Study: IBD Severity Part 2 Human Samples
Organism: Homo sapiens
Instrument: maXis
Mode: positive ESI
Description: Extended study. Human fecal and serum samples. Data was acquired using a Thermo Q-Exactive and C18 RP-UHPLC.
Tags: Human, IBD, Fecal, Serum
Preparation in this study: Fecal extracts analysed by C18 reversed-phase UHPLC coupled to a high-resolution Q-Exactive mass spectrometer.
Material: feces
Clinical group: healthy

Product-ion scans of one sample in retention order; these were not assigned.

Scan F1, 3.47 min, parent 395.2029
Ion m/z;height
273.1325;58
272.1263;348
271.1198;999
226.1226;219
212.1066;192
124.0754;53
120.0808;73

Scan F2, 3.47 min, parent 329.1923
Ion m/z;height
312.1245;96
310.1286;98
305.1533;105
303.1449;110
299.1233;89
271.1097;127
267.1193;95
248.0828;89
237.0862;98
221.1372;86
219.0790;145
216.1098;87
189.0563;126
180.1005;146
177.1099;334
175.1126;98
168.1044;111
164.0683;194
145.0624;95
144.0768;247
133.0857;974
131.0661;130
124.0159;92
110.0686;112
89.0597;999
80.0517;107
60.9413;87

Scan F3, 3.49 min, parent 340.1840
Ion m/z;height
338.1735;548
337.6722;999
316.1620;296
312.1607;224
311.2133;245
297.1609;360
281.0992;213
278.1063;206
277.0903;281
263.0669;216
260.1477;260
246.1105;339
231.0563;209
228.0434;288
196.0945;296
191.1082;263
165.0719;433
164.0699;714
156.0753;216
149.0952;537
147.1205;469
137.0580;249
136.0777;451
133.0869;364
124.0761;296
123.0463;368
107.0510;231
95.0855;256
86.0963;606
81.0718;216

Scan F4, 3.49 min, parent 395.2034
Ion m/z;height
272.1260;339
271.1204;999
227.1246;48
226.1233;202
212.1063;181
180.1030;55
124.0760;48
120.0811;55

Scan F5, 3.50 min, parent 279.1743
Ion m/z;height
222.0762;42
173.0583;40
134.1020;91
133.1005;999
131.0884;51
120.0816;72
119.0801;65
118.0769;117
117.0685;93
106.0723;58
105.0698;862
93.0688;69
91.0529;101
86.0949;108
84.9573;67

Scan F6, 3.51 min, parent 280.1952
Ion m/z;height
253.9968;41
217.9670;44
173.0579;53
163.1209;63
134.1052;110
133.1015;999
131.0883;71
120.0815;233
118.0758;145
117.0696;96
115.0528;46
106.0715;45
105.0694;527
93.0339;43
91.0548;146
86.0956;131
79.0544;63

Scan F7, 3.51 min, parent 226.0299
Ion m/z;height
182.0180;218
181.0244;59
180.0207;711
168.0022;40
166.0047;207
164.0080;205
163.0135;50
162.0103;999
146.0551;50
145.0524;375
138.0102;117
127.0417;95
117.0570;235

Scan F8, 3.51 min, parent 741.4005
Ion m/z;height
741.3898;999
739.3657;29
739.3083;43
739.2186;21
738.3505;30
724.2856;22
635.6727;21
527.1906;20
439.1570;22
434.0685;21
419.1284;21
349.1142;27
302.1153;20
253.1546;21
229.1563;25
215.1350;31
200.1340;28
162.0764;28
146.0577;22

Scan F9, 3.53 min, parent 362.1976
Ion m/z;height
360.1858;589
360.1393;146
359.6831;999
359.1818;220
339.2195;133
337.6668;179
328.1445;156
273.1868;125
271.1345;170
262.1223;148
258.1039;160
245.0699;195
235.1383;156
233.0712;201
215.0686;125
213.0180;150
211.1111;135
196.0819;146
192.1006;172
180.1035;125
177.1119;386
163.0332;154
144.0786;135
133.0838;495
126.0914;185
124.0761;174
120.0801;172
89.0587;413

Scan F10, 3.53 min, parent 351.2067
Ion m/z;height
351.2082;92
349.1913;179
343.0830;82
335.1943;77
301.9912;83
299.9917;93
287.1410;67
286.1701;63
281.1158;74
276.2038;79
274.0118;74
263.9744;95
256.0365;65
225.9731;72
211.1487;64
196.0969;88
180.1018;314
179.1265;70
177.1136;292
162.0897;66
158.0485;85
144.0761;164
134.0918;65
133.0863;839
124.0800;92
121.0655;65
117.0704;93
102.0660;99
89.0593;999
87.0443;103
70.0643;104

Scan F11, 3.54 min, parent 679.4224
Ion m/z;height
328.1591;49
177.1115;239
175.0951;49
134.0892;103
133.0859;999
127.0382;56
103.0372;41
89.0593;583

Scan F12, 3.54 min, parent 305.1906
Ion m/z;height
181.1059;53
180.1020;999
162.0899;46
138.0907;150
136.0731;46
134.0946;63
124.0751;49
121.0889;279
120.0805;257
110.0965;59
107.0727;52

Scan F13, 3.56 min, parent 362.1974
Ion m/z;height
360.1937;377
359.6853;999
344.1411;132
337.6717;251
322.1300;141
317.2083;155
277.0909;145
271.1681;149
263.0766;162
262.1324;230
251.0782;138
246.0402;172
239.0897;134
206.1142;341
190.1243;185
187.1431;132
181.1019;166
177.1113;175
175.0549;192
168.1017;158
167.0838;123
166.0992;147
163.0336;200
133.0831;360
130.0862;279
122.0641;175

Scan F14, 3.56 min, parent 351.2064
Ion m/z;height
349.2385;102
349.1794;133
324.0988;94
315.0463;107
299.9918;160
295.0558;128
287.1376;131
256.1221;94
249.9681;96
249.1196;123
221.1425;175
201.0796;96
196.0986;108
180.1014;196
177.1135;479
161.0934;144
156.0510;142
147.1202;99
144.0777;290
134.0958;186
133.0862;887
131.0491;112
123.1185;102
120.0804;113
89.0603;999
84.0806;139

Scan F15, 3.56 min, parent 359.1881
Ion m/z;height
359.1830;999
340.1051;109
337.6733;180
337.1686;334
323.0996;132
315.1578;137
277.0953;286
270.0621;99
262.1215;100
253.0857;103
245.1742;89
240.1110;205
235.1432;292
233.0711;276
226.1228;95
226.0915;132
225.0643;99
218.1231;119
218.1004;189
206.1156;219
200.1810;168
199.1809;186
187.1410;109
180.1020;169
179.1233;91
175.0384;106
170.0595;332
159.0566;117
144.0739;169
137.0599;95
133.0857;168
124.0752;109
110.0716;100
89.0594;536
86.0960;195
84.0827;160

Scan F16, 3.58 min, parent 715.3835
Ion m/z;height
713.2781;747
673.7004;590
651.1970;449
571.3625;472
555.6526;496
542.4377;519
486.2617;504
466.2273;496
458.1531;488
391.1316;519
303.1709;645
251.1546;456
229.1131;622
180.0996;999

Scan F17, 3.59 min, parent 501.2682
Ion m/z;height
499.2706;217
499.2341;325
499.1957;203
498.7517;642
498.2489;617
498.1866;179
485.2315;238
481.2597;222
443.8805;173
436.1831;179
392.1570;230
386.1687;176
383.2628;171
380.1482;300
355.2691;336
345.1493;187
329.1098;206
303.1841;187
295.1160;195
291.0865;176
271.1823;387
270.1813;999
244.0962;284
230.0766;195
229.1535;482
225.1628;203
215.1384;368
207.0823;198
185.1633;227
171.1154;195
156.0769;176
143.1179;203
136.0759;309
129.1051;222
116.0712;200
86.0970;374

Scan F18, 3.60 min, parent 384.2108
Ion m/z;height
382.7047;125
382.1951;261
382.1321;135
381.6967;999
381.1984;213
366.1418;109
359.6852;291
321.1222;156
301.1248;103
297.1136;115
281.0998;162
259.0708;106
251.0815;173
241.1209;115
239.1497;111
235.1165;99
229.1262;99
227.0621;105
200.0703;137
180.1024;373
177.1120;197
144.0780;114
133.0857;481
131.0697;99
129.1003;124
124.0811;109
112.0426;115
111.0430;150
89.0601;677
72.0816;119

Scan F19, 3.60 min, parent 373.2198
Ion m/z;height
371.1966;45
347.1683;66
329.1333;45
281.1147;48
243.1199;45
221.1385;170
196.1128;46
180.0987;51
178.1187;53
177.1125;413
171.0633;62
170.0621;169
168.1001;64
166.0912;48
159.0813;52
144.0751;161
136.0762;42
133.0852;804
132.0801;46
131.0700;48
131.0487;45
126.0915;49
122.0624;104
120.0804;62
102.0669;51
89.0597;999
84.0804;43

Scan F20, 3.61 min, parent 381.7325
Ion m/z;height
380.1734;148
363.1066;104
359.6752;166
359.1829;527
321.1219;136
303.1162;93
301.1257;92
295.1390;108
295.1098;162
279.1260;117
277.0966;246
271.1342;226
262.1234;240
260.1326;126
251.0795;92
240.1151;157
239.1508;100
233.0720;197
221.1374;243
205.0900;94
181.1077;118
180.0998;365
177.1109;452
174.0702;121
166.0893;267
144.0768;298
133.0854;945
131.0709;114
122.0631;136
120.0802;144
89.0596;999
87.0441;99

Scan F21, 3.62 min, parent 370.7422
Ion m/z;height
369.1752;80
368.1573;98
352.1301;78
347.1664;91
331.1787;86
307.1001;76
301.1430;79
293.1475;100
263.1569;80
261.1216;90
259.0944;72
221.1300;72
221.0925;106
203.0761;85
180.1017;177
178.0938;69
177.1138;255
166.0880;148
165.0892;112
158.1253;69
145.1006;87
144.0746;172
139.1141;81
134.0898;76
133.0857;529
124.0792;106
122.0284;86
102.0667;102
98.0626;88
89.0602;999
87.0426;139
86.0975;79
73.0275;142

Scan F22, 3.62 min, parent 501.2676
Ion m/z;height
499.2803;220
499.1761;190
499.1070;167
498.7563;489
498.2491;342
489.6959;180
482.1464;155
451.2287;180
437.0928;182
425.8698;180
417.2292;157
395.1678;167
388.1441;162
383.2604;172
382.1656;160
374.1603;262
359.1229;192
334.3975;157
333.0717;230
305.1149;160
303.1705;222
293.1847;262
275.1118;195
271.1883;205
270.1829;999
251.0933;207
230.1587;270
229.1542;430
210.1108;252
184.0815;167
180.1027;587
171.1153;185
133.0843;192
120.0821;267
89.0595;155
86.0946;599

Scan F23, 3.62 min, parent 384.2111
Ion m/z;height
382.2000;535
381.6956;999
381.2004;510
373.6611;199
367.0807;380
366.1706;222
359.6829;227
307.1389;210
281.1794;256
270.0647;204
263.1201;262
260.1338;285
259.1212;302
233.0755;202
215.1136;196
180.1021;343
177.1125;403
175.0991;199
175.0782;236
175.0579;245
166.0918;202
164.0719;297
161.0658;233
151.0346;199
146.1176;222
133.0901;222
124.0756;196
120.0797;236
89.0596;858
86.0962;360
84.0810;210

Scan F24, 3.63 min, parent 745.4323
Ion m/z;height
743.4097;736
742.3245;710
707.3797;535
595.3166;587
587.6888;762
482.0282;517
440.1732;631
421.0118;517
405.2183;578
394.1282;517
345.1430;578
266.0765;508
180.1015;999
133.0867;552
89.0585;832

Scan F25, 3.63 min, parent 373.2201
Ion m/z;height
371.2044;171
347.1644;199
302.0663;155
297.0739;235
291.1057;144
283.1724;233
280.1146;140
262.1771;126
246.0763;135
230.1241;137
221.1398;266
202.1250;190
201.1250;687
180.0957;135
177.1106;552
170.0613;228
166.0930;137
146.1149;303
144.0766;352
133.0855;999
130.0845;131
89.0610;644
86.0962;290

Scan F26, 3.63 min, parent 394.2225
Ion m/z;height
272.1277;190
181.1052;91
180.1016;999
138.0915;47
124.0748;146

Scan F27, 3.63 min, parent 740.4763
Ion m/z;height
740.4786;178
738.2665;106
737.3227;195
723.4228;158
639.6783;89
617.2316;132
607.1918;97
571.2205;87
548.6018;91
532.1934;94
521.2173;134
378.1282;114
289.1499;97
277.1205;104
265.1670;137
215.1443;103
181.1111;123
180.1019;201
177.1094;184
175.0959;106
135.0903;107
133.0853;999
130.0842;107
116.0717;89
112.1104;89
89.0602;115

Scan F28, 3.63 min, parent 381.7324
Ion m/z;height
380.1241;399
365.1754;300
361.1086;201
359.1848;632
338.2004;212
333.1230;226
326.7496;212
321.1141;586
293.1516;413
280.1714;240
278.1169;251
277.1015;237
275.0499;283
272.7199;219
267.1170;226
252.1848;215
218.0964;201
195.1185;212
180.1020;812
177.1180;222
161.0275;254
144.0799;353
133.0852;999
130.0631;222
126.0904;283
89.0627;364
81.0333;254

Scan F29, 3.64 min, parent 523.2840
Ion m/z;height
521.7615;134
521.2722;379
521.2061;144
520.7706;476
520.2601;999
510.2902;314
503.2759;157
503.0455;153
490.2699;142
485.3256;197
467.3154;272
461.1316;207
455.3109;197
449.2967;168
419.2986;209
419.1428;140
400.1757;195
327.1725;134
305.1594;182
291.1707;147
263.1674;191
235.1735;132
229.1587;168
222.1592;142
221.1531;178
200.1471;151
199.1788;132
192.1015;136
189.1605;153
187.1480;195
180.1020;674
173.1374;153
156.0773;157
133.0860;298
123.1146;136
86.0974;187

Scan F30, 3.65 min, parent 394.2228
Ion m/z;height
272.1294;140
181.1050;95
180.1018;999
138.0914;61
124.0757;170
120.0806;91
86.0969;129

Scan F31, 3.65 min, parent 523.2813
Ion m/z;height
521.2841;231
521.1576;242
520.7653;455
520.2655;999
520.1878;174
513.2787;120
505.1687;118
467.3177;116
463.2133;141
449.3033;201
412.3160;140
406.3583;127
400.1457;186
393.0872;134
381.6656;147
360.1277;136
350.1135;129
346.1351;159
330.1428;116
329.1084;133
312.1265;145
305.1796;192
305.1600;122
303.1695;183
292.1400;134
280.1426;140
263.1633;310
247.1570;131
233.1606;124
221.1610;147
217.1593;136
201.1613;150
199.1788;141
180.1032;333
133.0852;181
86.0971;265

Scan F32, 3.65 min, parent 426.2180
Ion m/z;height
426.2139;143
305.1852;114
181.1056;90
180.1016;999

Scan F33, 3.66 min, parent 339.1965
Ion m/z;height
235.1532;41
182.0824;150
180.1000;42
176.1125;43
165.0735;45
164.0705;919
163.0325;41
162.0799;41
136.0752;999
105.0699;47
84.0801;44

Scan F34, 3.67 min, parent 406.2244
Ion m/z;height
404.2977;82
404.2123;607
403.7105;999
403.2140;637
402.8937;87
381.6988;202
381.2052;99
359.1833;82
325.0707;87
306.1496;94
282.1453;94
279.1320;131
274.1386;88
267.1007;88
263.1792;93
262.1230;95
251.0950;95
246.1495;111
241.0652;87
180.1050;265
177.1124;170
144.0761;343
136.0753;359
135.1008;114
134.0833;140
133.0865;471
120.0806;139
116.0713;115
91.0539;89
89.0624;283
87.0430;99
86.0963;223
70.0638;87

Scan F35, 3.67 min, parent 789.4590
Ion m/z;height
786.3505;366
786.2209;312
770.3167;312
536.7960;361
249.1137;312
217.0827;352
180.1041;441
177.1057;308
139.0386;366
134.0873;308
133.0855;999
89.0596;473

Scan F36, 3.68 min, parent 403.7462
Ion m/z;height
402.2001;230
402.1429;194
401.1862;158
381.1984;323
361.1526;160
359.1822;140
318.1078;143
289.0848;205
279.1324;433
277.0992;147
262.1279;312
259.1089;138
251.0810;160
244.1009;149
239.1827;172
227.1069;201
221.1346;192
205.0897;140
180.1028;245
177.1127;486
174.0703;183
166.0851;243
159.1043;154
144.0773;415
138.0883;147
136.0747;640
133.0859;999
126.0882;198
89.0590;899
87.0458;236
83.0850;190
70.0663;181

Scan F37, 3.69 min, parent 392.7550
Ion m/z;height
303.1705;247
181.1052;117
180.1022;999
133.0846;72
124.0767;73
89.0597;84

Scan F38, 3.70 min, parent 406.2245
Ion m/z;height
404.2091;679
403.7082;764
403.2064;302
391.1923;254
387.0828;298
363.0769;276
348.0830;280
341.0844;287
297.1256;280
294.1923;306
292.1916;283
281.1466;440
279.1326;589
271.1291;268
261.1086;347
257.1060;306
233.0664;302
220.1393;276
207.0800;294
206.0831;559
203.0704;287
201.1217;276
180.1030;999
177.1137;533
167.1170;272
142.0909;298
136.0754;783
133.0890;320
126.0917;395
124.0780;250
122.0644;287
120.0842;343
116.0723;261
111.0785;283
89.0602;272
84.0801;257

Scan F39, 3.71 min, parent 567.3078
Ion m/z;height
565.2899;505
565.1895;252
564.7878;656
564.2961;954
564.1990;240
551.2137;182
548.1650;159
546.2717;245
521.0954;169
498.7314;156
466.1916;174
458.1859;167
440.1899;156
416.2505;177
397.2052;164
377.1056;182
371.1992;174
367.1578;182
337.1059;227
305.2102;182
305.1824;416
304.1825;273
293.1911;204
274.1231;179
261.0854;164
257.1093;177
225.1255;313
189.0980;187
181.1200;161
180.1021;999
177.1137;283
137.0572;222
133.0879;232
129.1018;169
113.0610;245
89.0584;371

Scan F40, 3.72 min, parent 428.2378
Ion m/z;height
426.2258;311
426.1900;162
425.7229;999
425.2227;763
403.7093;167
403.2035;114
303.1678;113
301.1217;180
244.0998;140
180.1017;155
177.1121;108
168.1074;94
166.0901;154
144.0766;331
133.0857;339
89.0590;635
